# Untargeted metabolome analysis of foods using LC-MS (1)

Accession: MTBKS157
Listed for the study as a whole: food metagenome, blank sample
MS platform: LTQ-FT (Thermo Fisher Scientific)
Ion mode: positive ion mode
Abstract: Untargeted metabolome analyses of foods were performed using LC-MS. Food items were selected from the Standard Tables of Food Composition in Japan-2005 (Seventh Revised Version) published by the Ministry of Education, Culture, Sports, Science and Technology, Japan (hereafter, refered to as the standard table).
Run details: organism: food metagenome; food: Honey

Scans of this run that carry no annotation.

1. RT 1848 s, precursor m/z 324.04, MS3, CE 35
227.8827 6
233.8971 17
252.0813 7
288.0718 100
305.6884 31

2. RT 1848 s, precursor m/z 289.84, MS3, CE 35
162.0225 52
181.9768 78
193.0417 24
202.9210 35
206.0810 30
230.0766 100
232.1894 68
254.0873 72
260.9262 55
262.3378 16
272.2908 51

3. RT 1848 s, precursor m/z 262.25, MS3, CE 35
90.9469 5
99.1015 3
136.2801 8
148.8836 24
151.3253 6
175.0617 4
175.9420 17
177.1541 7
189.4542 19
190.2319 64
191.1647 6
200.7077 6
203.1146 5
204.0153 8
217.0780 100
245.1552 4

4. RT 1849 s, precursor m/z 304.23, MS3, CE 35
151.4035 4
175.3368 4
189.8767 26
203.2171 8
217.4047 8
276.3134 100
277.4783 8

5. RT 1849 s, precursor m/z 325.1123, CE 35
126.8735 4
144.9533 10
162.9086 17
247.0341 3
252.9516 9
259.0430 10
268.1691 38
269.2115 22
271.0316 28
289.0164 100
306.9804 21

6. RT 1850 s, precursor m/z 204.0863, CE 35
95.8929 14
113.9880 56
125.9177 22
126.9786 4
138.0095 28
143.9533 10
149.9430 6
155.9518 20
162.1261 3
167.9494 100
186.0841 43

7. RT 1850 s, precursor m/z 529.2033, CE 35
205.0189 3
229.2110 15
331.1816 4
349.2452 13
367.1566 13
493.2830 11
511.2199 100

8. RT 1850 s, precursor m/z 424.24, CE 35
217.1656 8
262.2119 100
263.2314 15
304.2547 20
305.3140 3
406.4163 8

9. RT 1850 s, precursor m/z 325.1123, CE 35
145.1246 7
163.9598 7
182.8591 3
211.0338 8
217.8341 4
253.9814 6
259.0904 9
259.9338 4
268.1393 6
269.2567 53
270.2695 7
272.2538 11
289.7549 100
308.1316 30
316.9830 4

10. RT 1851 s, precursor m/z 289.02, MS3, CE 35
126.7951 7
141.1812 18
145.2406 9
153.1654 10
155.0275 18
163.0868 16
192.6515 14
210.7815 26
225.2621 18
229.1737 48
234.9714 38
243.1844 38
253.1658 95
271.1636 100

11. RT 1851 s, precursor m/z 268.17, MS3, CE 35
212.0320 100
212.9112 3

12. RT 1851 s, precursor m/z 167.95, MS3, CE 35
109.8891 100
122.0097 5
124.0046 6
125.9577 73
126.9168 8
137.9866 37
150.0823 46
